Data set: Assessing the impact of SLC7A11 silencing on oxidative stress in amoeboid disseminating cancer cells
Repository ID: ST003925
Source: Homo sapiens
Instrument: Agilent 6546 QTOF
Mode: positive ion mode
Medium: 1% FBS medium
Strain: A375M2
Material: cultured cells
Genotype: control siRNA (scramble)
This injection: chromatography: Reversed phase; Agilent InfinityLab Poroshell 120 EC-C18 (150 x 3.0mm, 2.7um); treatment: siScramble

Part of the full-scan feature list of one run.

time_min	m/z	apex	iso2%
19.08	315.192	5.5e3	-
19.08	383.203	5.1e3	-
19.10	285.184	1.0e4	-
19.10	399.276	1.0e4	-
19.10	343.189	9.9e3	-
19.10	408.306	5.7e3	-
19.10	289.176	5.5e3	-
19.10	551.351	4.9e3	-
19.12	451.191	1.8e4	-
19.12	320.254	1.4e4	-
19.12	426.341	1.1e4	-
19.12	397.196	9.4e3	-
19.12	447.271	5.0e3	-
19.13	659.256	2.1e4	-
19.13	472.228	9.1e3	-
19.13	431.311	7.9e3	-
19.13	349.058	7.5e3	-
19.13	431.217	7.4e3	-
19.13	327.076	6.8e3	-
19.13	411.267	5.7e3	-
19.13	400.395	5.7e3	-
19.13	351.189	5.5e3	-
19.13	299.238	5.1e3	-
19.15	539.316	2.0e4	-
19.15	459.353	1.5e4	-
19.15	200.200	1.2e4	-
19.15	207.115	1.1e4	-
19.15	499.228	1.1e4	-
19.15	399.272	1.0e4	-
19.15	911.674	9.5e3	-
19.15	409.313	5.0e3	-
19.15	678.448	4.9e3	-
19.17	382.314	1.5e4	-
19.17	365.285	1.4e4	-
19.17	789.354	1.2e4	-
19.17	526.443	8.2e3	-
19.17	367.166	7.0e3	-
19.17	713.330	5.5e3	-
19.17	567.353	5.4e3	-
19.17	562.365	5.1e3	-
19.17	421.290	5.0e3	-
19.17	531.254	5.0e3	-
19.18	321.261	1.2e4	-
19.18	255.192	1.1e4	-
19.20	530.285	2.3e4	-
19.20	397.139	1.8e4	-
19.20	574.248	1.6e4	-
19.20	691.260	1.2e4	-
19.20	389.266	8.4e3	-
19.20	273.147	8.2e3	-
19.22	611.243	2.2e4	-
19.22	561.206	7.2e3	-
19.22	314.341	6.8e3	-
19.22	307.233	5.7e3	-
19.22	540.442	5.5e3	-
19.23	439.228	2.6e4	-
19.23	600.480	1.8e4	-
19.23	322.200	1.8e4	-
19.23	324.194	9.4e3	-
19.23	762.363	8.6e3	-
19.23	631.284	6.5e3	-
19.23	118.068	6.1e3	-
19.23	439.244	5.7e3	-
19.23	395.235	5.1e3	-
19.25	549.228	1.8e4	-
19.25	232.111	1.8e4	-
19.25	353.191	9.7e3	-
19.25	618.311	8.2e3	-
19.25	505.201	8.0e3	-
19.25	203.106	6.8e3	-
19.25	281.258	6.0e3	-
19.25	273.166	5.1e3	-
19.25	155.085	4.9e3	-
19.27	199.110	1.7e4	-
19.27	259.131	8.4e3	-
19.27	629.224	7.9e3	-
19.27	619.321	7.0e3	-
19.27	405.165	5.6e3	-
19.27	399.356	5.5e3	-
19.27	400.356	5.2e3	-
19.27	628.496	5.1e3	-
19.27	471.217	5.1e3	-
19.27	525.284	4.9e3	-
19.28	412.376	1.4e4	-
19.28	642.315	1.1e4	-
19.28	435.176	7.2e3	-
19.28	321.250	6.0e3	-
19.28	431.264	5.3e3	-
19.28	235.131	5.2e3	-
19.30	636.354	1.0e4	-
19.30	333.202	1.0e4	-
19.30	362.972	8.8e3	-
19.30	320.226	7.4e3	-
19.30	407.202	6.8e3	-
19.30	541.393	5.6e3	-
19.32	245.152	2.2e4	-
19.32	497.219	2.0e4	-
19.32	363.176	1.7e4	-
19.32	409.218	1.4e4	-
19.32	320.254	1.0e4	-
